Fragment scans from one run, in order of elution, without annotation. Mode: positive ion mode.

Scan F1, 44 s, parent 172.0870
masses = [61.032,70.064,71.066,71.072,71.931,75.025,82.985,84.048,85.031,96.961,103.029,112.085,112.980,113.070,131.076,138.071,141.068,154.123];
heights = [30,999,100,30,95,30,31,43,31,33,48,143,39,35,30,79,37,149];

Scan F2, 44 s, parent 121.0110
masses = [66.034,93.044,93.051,94.051];
heights = [222,999,350,32];

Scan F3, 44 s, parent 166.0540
masses = [79.053,81.075,84.960,93.076,106.031,106.067,107.074,111.016,111.047,120.078,120.084,121.034,121.088,122.095,132.047,138.094,139.094,148.076];
heights = [57,36,165,31,55,81,315,36,31,103,416,44,999,156,31,35,40,75];

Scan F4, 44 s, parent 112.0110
masses = [53.007,66.037,70.065,75.012,76.017,76.022,76.879,77.021,94.007,94.029,95.032];
heights = [77,35,62,29,205,82,29,34,46,999,112];

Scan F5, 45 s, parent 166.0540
masses = [77.038,79.050,79.059,84.960,88.954,93.068,103.052,106.065,106.071,107.063,107.071,120.079,120.087,121.089,122.079,122.092,148.075,151.064];
heights = [35,76,67,255,31,35,42,109,35,48,170,419,323,999,36,169,86,59];

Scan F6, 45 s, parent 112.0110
masses = [66.035,68.050,75.010,75.016,76.019,83.038,94.029,94.037,94.052,95.021,95.028,95.065,96.033,110.030];
heights = [55,23,40,47,257,22,999,143,25,23,40,23,27,24];

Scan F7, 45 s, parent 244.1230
masses = [81.033,83.086,83.091,84.047,96.044,96.051,97.029,100.072,100.116,109.032,112.112,115.036,115.043,127.037,144.066,162.074,226.138,226.153];
heights = [125,217,130,327,472,192,999,156,142,253,604,116,388,313,906,218,221,196];

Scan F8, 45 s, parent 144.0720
masses = [68.052,81.072,84.045,84.079,84.084,84.957,84.965,91.055,97.084,98.063,98.100,108.083,111.055,116.064,129.077,144.076];
heights = [57,55,55,999,394,52,374,49,55,63,68,112,63,76,49,68];

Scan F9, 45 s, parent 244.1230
masses = [69.036,83.087,84.047,85.031,96.042,96.050,97.030,98.061,100.044,112.111,115.036,127.037,144.064,144.075,162.086,178.125,226.136,226.151];
heights = [133,143,179,107,186,316,999,81,72,119,83,138,361,114,75,114,80,139];

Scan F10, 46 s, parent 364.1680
masses = [73.034,82.069,132.064,135.034,144.063,151.050,152.055,158.963,171.108,175.121,196.152,212.086,214.147,215.145,232.146,233.167,330.128,346.187];
heights = [118,56,152,56,51,104,216,62,145,74,62,54,999,99,165,49,83,315];

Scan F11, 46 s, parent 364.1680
masses = [81.037,86.985,115.957,117.056,130.052,152.056,159.045,174.002,175.120,189.042,196.132,209.143,214.144,214.156,232.124,233.156,274.150,346.190];
heights = [48,61,97,40,48,133,42,74,42,95,103,49,999,173,40,61,56,156];

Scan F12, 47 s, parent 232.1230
masses = [72.042,72.048,72.088,83.086,84.095,85.029,85.034,86.034,86.058,96.046,100.118,114.055,114.063,132.066,186.110,214.144,215.149];
heights = [75,98,23,58,20,155,61,21,27,33,28,207,28,487,32,999,109];

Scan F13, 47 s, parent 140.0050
masses = [66.037,67.040,70.065,80.944,82.068,94.028,95.021,95.028,97.035,98.960,122.034];
heights = [159,106,50,30,41,999,30,53,30,46,35];

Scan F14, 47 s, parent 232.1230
masses = [72.045,83.081,83.087,84.092,85.028,85.034,96.047,98.098,114.054,132.066,168.103,214.144,215.146];
heights = [195,33,44,20,178,45,27,24,245,439,21,999,43];

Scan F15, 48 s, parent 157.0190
masses = [56.964,59.049,65.040,81.042,81.069,82.980,83.016,83.056,85.058,94.070,96.996,102.094,109.025,111.042,111.048,111.096,117.049,131.069];
heights = [34,41,178,118,34,30,49,39,41,42,41,56,47,999,462,34,36,47];

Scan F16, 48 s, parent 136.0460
masses = [65.041,77.034,78.037,81.069,91.054,92.059,94.038,94.065,105.047,107.047,107.057,108.054,109.067,117.058,119.031,119.046,119.055,134.057];
heights = [240,26,58,31,999,63,90,60,30,273,41,62,27,94,36,45,68,31];

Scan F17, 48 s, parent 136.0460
masses = [65.037,65.044,77.034,77.041,78.032,81.066,91.054,91.060,92.049,92.059,94.048,94.067,96.074,107.048,107.055,119.045,120.046,121.086];
heights = [31,180,31,77,32,31,999,288,37,31,57,49,62,355,254,79,74,43];

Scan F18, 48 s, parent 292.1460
masses = [91.053,94.070,100.111,100.117,112.114,113.112,124.112,126.051,148.045,156.984,157.006,166.092,175.052,178.089,212.116,214.105,226.150,274.165];
heights = [153,105,275,125,999,105,147,96,85,85,103,93,93,90,302,209,144,226];

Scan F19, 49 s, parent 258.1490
masses = [84.082,95.064,96.082,100.077,100.113,104.110,110.002,110.056,112.110,114.092,114.129,125.028,131.129,166.132,186.069,200.089,215.105,242.992];
heights = [238,144,173,270,159,320,138,165,117,999,194,141,167,209,667,138,135,162];

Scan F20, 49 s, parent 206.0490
masses = [68.052,75.026,79.038,104.026,104.032,119.065,120.074,124.021,132.046,134.086,146.054,147.060,148.045,149.022,160.069,162.067,189.053,204.088];
heights = [130,91,85,999,380,82,100,82,73,64,103,67,61,64,121,103,61,61];

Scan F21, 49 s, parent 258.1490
masses = [84.086,100.074,100.082,114.095,115.094,115.103,116.109,123.017,123.041,141.031,149.089,186.051,186.060,186.072,188.124,198.151,215.100,258.149];
heights = [464,134,98,999,70,84,82,130,70,98,86,94,181,787,98,91,233,189];

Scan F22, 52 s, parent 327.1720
masses = [100.120,109.083,126.059,127.068,139.051,152.106,152.115,153.100,153.110,153.973,163.007,167.120,172.862,177.977,180.070,196.073,237.083,255.127];
heights = [50,52,45,62,57,999,204,39,68,43,39,48,39,45,39,41,41,109];

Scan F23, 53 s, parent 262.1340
masses = [69.034,83.085,96.044,97.029,112.112,115.037,115.045,127.041,144.065,144.075,145.052,145.073,162.078,178.121,226.142,226.152,244.154,245.158];
heights = [27,26,132,165,82,32,50,77,176,33,28,23,114,26,118,29,999,115];

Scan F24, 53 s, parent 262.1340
masses = [83.085,96.045,97.028,97.035,98.036,112.113,115.036,115.043,126.055,127.040,144.066,145.068,162.077,178.121,226.143,226.153,244.155,245.160];
heights = [25,180,178,30,35,92,38,79,39,63,246,32,68,29,88,40,999,82];

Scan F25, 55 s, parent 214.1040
masses = [70.070,72.044,77.036,83.084,83.090,85.030,112.109,112.117,114.047,114.061,116.069,116.075,120.083,132.066,132.075,150.082,198.152,198.161];
heights = [154,183,130,345,202,365,999,546,296,241,629,518,205,194,100,175,296,160];

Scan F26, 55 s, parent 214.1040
masses = [55.055,72.045,83.087,84.042,84.048,85.028,87.042,112.113,114.050,114.063,116.069,124.111,125.039,132.070,154.121,196.130,198.149,198.164];
heights = [122,239,276,53,59,90,87,999,94,261,516,60,48,99,61,43,94,73];

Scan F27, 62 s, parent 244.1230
masses = [69.034,70.066,83.089,96.045,97.026,97.033,97.049,100.114,112.107,112.115,115.042,127.038,133.936,144.064,145.055,150.056,162.077,226.143];
heights = [287,301,473,999,279,226,274,217,277,519,249,274,287,346,256,203,411,336];

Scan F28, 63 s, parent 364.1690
masses = [96.083,98.061,112.052,132.065,132.072,186.112,207.947,212.053,214.143,214.155,215.155,223.119,226.053,232.160,233.146,236.098,304.167,346.190];
heights = [42,37,39,179,36,29,33,29,999,222,202,73,31,31,35,38,33,61];

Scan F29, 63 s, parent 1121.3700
masses = [636.202,727.465,864.043,870.961,896.073,954.560,959.914,965.052,991.584,1027.768,1084.041,1087.420,1099.937,1112.183];
heights = [359,999,359,359,281,468,390,593,484,421,296,296,296,281];

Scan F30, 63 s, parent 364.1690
masses = [112.108,112.117,115.035,118.953,132.063,152.062,214.145,214.155,215.149,225.053,232.144,232.156,251.076,317.998,318.131,329.190,346.172,346.190];
heights = [46,52,52,50,147,202,999,271,131,43,60,76,66,47,73,74,44,312];

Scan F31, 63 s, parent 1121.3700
masses = [926.435,931.101,967.169,1023.970,1046.490,1048.085,1086.216,1087.305];
heights = [533,733,511,444,533,400,555,999];

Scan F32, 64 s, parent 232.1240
masses = [72.044,72.051,83.087,85.029,96.044,114.054,132.065,214.144,215.145];
heights = [162,38,140,179,28,289,406,999,65];

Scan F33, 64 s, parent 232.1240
masses = [55.055,72.045,83.084,83.090,85.028,98.099,114.055,132.067,133.070,214.145,215.148];
heights = [27,126,30,54,165,34,359,447,24,999,116];

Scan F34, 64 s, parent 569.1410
masses = [114.051,149.839,158.996,214.146,254.051,263.055,297.031,320.141,326.079,348.082,370.050,390.090,406.116,416.117,416.137,437.102,437.160,522.057];
heights = [61,64,64,85,149,358,64,94,999,70,149,67,79,577,64,64,61,61];

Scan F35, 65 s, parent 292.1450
masses = [98.979,100.113,100.122,107.047,110.977,112.113,113.115,121.042,123.110,127.055,142.998,146.065,147.060,149.916,218.084,239.093,262.122,274.168];
heights = [100,120,91,120,319,999,83,125,74,120,71,253,117,74,74,94,77,125];

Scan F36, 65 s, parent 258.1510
masses = [72.084,96.086,97.055,111.042,112.112,114.091,115.092,128.111,136.084,141.101,178.123,186.063,186.077,210.151,212.058,227.148,240.148,240.160];
heights = [111,311,147,193,323,999,120,167,120,109,189,204,376,195,120,134,106,214];

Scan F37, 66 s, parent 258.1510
masses = [72.081,100.071,100.077,100.113,110.025,111.041,112.112,114.090,114.099,124.076,131.149,132.995,145.135,186.064,186.077,200.101,213.171,258.152];
heights = [75,112,66,59,57,77,77,999,349,64,73,57,78,103,130,101,82,57];

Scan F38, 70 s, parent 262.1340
masses = [96.044,96.054,97.027,97.034,112.114,115.042,126.063,127.039,144.060,144.068,144.075,162.072,162.080,178.121,226.144,227.147,244.155,245.163];
heights = [178,33,61,74,68,88,40,81,46,142,70,91,73,32,127,34,999,79];

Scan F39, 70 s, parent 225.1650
masses = [81.069,84.050,97.066,97.072,97.989,112.114,121.040,123.012,124.899,124.991,126.090,130.069,135.092,136.083,145.172,165.111,166.965,181.065];
heights = [100,40,253,72,43,999,56,69,43,55,106,43,84,71,42,90,90,45];

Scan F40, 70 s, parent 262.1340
masses = [83.085,96.042,96.048,97.029,97.035,112.113,115.036,126.054,127.041,144.062,144.071,145.053,158.988,162.078,178.124,226.144,244.156,245.164];
heights = [31,158,144,223,58,109,34,56,59,93,69,54,31,64,46,163,999,117];

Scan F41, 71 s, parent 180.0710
masses = [79.052,91.057,92.048,93.074,119.077,120.061,120.084,121.084,123.101,133.025,134.096,134.106,135.006,135.100,135.106,137.067,164.067,165.106];
heights = [152,100,83,76,62,90,572,155,90,69,369,162,69,506,999,66,69,183];

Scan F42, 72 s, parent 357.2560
masses = [100.112,111.047,114.091,114.100,118.089,126.132,130.101,141.988,154.083,204.114,206.120,212.114,213.199,217.073,225.130,241.156,282.081,340.258];
heights = [136,77,999,222,91,77,152,82,96,202,80,84,105,75,141,157,75,98];

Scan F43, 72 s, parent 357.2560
masses = [77.036,96.080,100.113,110.073,112.086,114.089,114.097,115.093,128.071,131.126,155.089,192.134,206.119,207.136,224.125,225.144,241.152,339.283];
heights = [96,110,174,84,151,608,999,110,84,171,232,87,263,96,356,107,191,139];

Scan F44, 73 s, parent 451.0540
masses = [124.112,138.984,173.060,235.974,237.044,241.001,241.009,246.985,251.111,259.006,259.020,260.016,260.025,272.141,278.104,343.098,391.089,420.247];
heights = [54,56,56,74,101,54,75,62,56,248,999,102,92,56,69,69,72,62];

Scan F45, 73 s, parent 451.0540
masses = [96.078,96.087,126.091,139.985,146.015,154.966,182.962,197.119,200.104,211.091,218.034,259.018,260.023,322.036,330.048,335.017,357.004,435.290];
heights = [112,53,57,68,46,55,46,44,61,97,47,999,135,47,76,72,78,49];

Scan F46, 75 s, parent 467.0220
masses = [83.084,101.074,216.949,231.077,253.015,263.908,269.977,270.126,274.986,275.986,344.984,346.998,349.155,382.998,390.981,413.812,449.048,450.030];
heights = [67,107,110,88,121,78,70,64,999,212,137,123,70,64,145,123,166,102];

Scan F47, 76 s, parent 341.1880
masses = [68.050,88.078,100.119,113.068,118.048,119.062,127.984,136.084,156.097,173.082,183.155,198.996,200.070,210.128,216.092,267.172,269.153,270.145];
heights = [66,86,118,66,81,81,66,83,164,64,137,88,78,149,137,81,999,159];

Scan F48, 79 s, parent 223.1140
masses = [81.075,91.052,93.978,95.076,96.942,109.064,110.049,121.034,123.060,147.052,147.097,148.114,152.107,152.118,163.094,176.106,195.151,206.041];
heights = [116,109,112,112,179,175,179,88,130,242,235,116,999,172,84,112,249,91];

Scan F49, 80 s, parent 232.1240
masses = [72.045,73.031,79.060,81.072,83.087,85.023,85.032,86.060,114.056,115.067,132.067,133.068,133.082,196.131,196.141,214.144,215.148,215.160];
heights = [412,54,51,60,88,65,267,64,486,47,808,75,52,51,126,999,144,55];

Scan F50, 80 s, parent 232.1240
masses = [60.043,72.044,83.084,83.090,85.029,85.039,88.042,107.084,114.056,114.064,132.064,188.077,196.134,214.144,215.097,215.149];
heights = [21,236,64,67,245,86,27,28,310,46,531,24,46,999,46,63];

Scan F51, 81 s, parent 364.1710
masses = [100.111,113.115,120.991,136.096,163.113,178.129,191.126,196.138,214.143,215.146,232.155,235.098,236.100,259.141,323.163,323.187,346.188,348.192];
heights = [106,83,94,120,108,193,88,190,999,225,91,205,108,168,197,120,148,80];

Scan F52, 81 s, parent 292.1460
masses = [83.081,100.110,100.115,101.119,102.056,112.111,112.119,130.036,148.091,174.076,176.933,182.123,193.107,224.015,238.150,248.144,250.098,260.093];
heights = [130,476,999,162,78,918,292,80,90,61,65,67,122,59,67,57,78,84];

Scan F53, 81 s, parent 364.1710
masses = [71.050,83.088,98.061,100.109,132.063,132.071,141.956,143.034,176.081,195.114,214.146,215.149,220.150,246.098,263.097,283.991,346.180,346.192];
heights = [53,72,53,146,70,64,53,64,56,74,999,103,56,74,61,90,127,231];

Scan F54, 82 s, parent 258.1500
masses = [83.049,96.082,100.080,100.114,111.046,111.052,112.115,113.060,114.090,114.098,138.093,186.069,186.079,187.076,206.121,215.096,215.112,229.114];
heights = [199,277,173,228,293,176,188,159,999,891,156,913,621,215,130,139,199,387];

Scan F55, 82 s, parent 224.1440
masses = [65.031,80.050,89.049,91.052,121.030,136.055,136.119,138.971,141.064,152.107,153.114,162.103,180.106,189.105,195.151,195.167,206.117,207.116];
heights = [49,66,49,55,100,57,68,89,66,999,185,79,66,51,304,160,55,102];

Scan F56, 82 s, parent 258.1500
masses = [71.087,72.070,79.062,83.084,96.084,96.090,98.983,100.079,110.065,111.046,112.052,114.093,119.010,186.063,186.073,187.073,215.090,215.099];
heights = [49,48,87,103,96,52,49,148,64,138,52,999,54,179,450,123,134,85];

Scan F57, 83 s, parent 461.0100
masses = [100.121,143.122,180.989,188.054,215.053,219.021,237.032,237.043,247.077,250.965,259.014,268.972,270.066,284.114,327.008,346.991,380.864,384.982];
heights = [171,110,112,105,51,54,92,56,146,110,153,999,64,51,51,82,64,51];

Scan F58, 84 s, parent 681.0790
masses = [206.016,233.042,237.033,380.198,386.972,394.145,407.113,436.696,470.990,476.359,488.973,489.011,489.032,490.019,490.061,581.002,610.596,617.015];
heights = [49,47,43,51,41,41,40,47,57,47,81,285,999,190,79,41,47,43];

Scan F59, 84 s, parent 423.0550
masses = [81.040,110.975,115.013,154.965,187.028,213.007,213.019,231.019,232.022,232.035,244.166,270.983,280.181,329.012,329.037,347.027,348.042,394.256];
heights = [42,50,30,153,94,286,105,999,56,40,29,39,41,33,28,39,29,35];

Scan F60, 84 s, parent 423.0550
masses = [56.972,100.119,110.977,115.007,133.015,154.966,154.976,187.031,213.009,214.012,231.019,232.021,243.152,244.154,270.965,290.958,329.020,347.038];
heights = [45,38,98,74,30,226,44,133,329,28,999,44,24,59,32,24,43,41];

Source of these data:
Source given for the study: cover crops
Preparation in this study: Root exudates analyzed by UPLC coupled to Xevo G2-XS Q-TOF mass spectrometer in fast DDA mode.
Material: root exudate
Project: CoverCrop RootExudates LCMS/MS DDA
Tags: cover crops
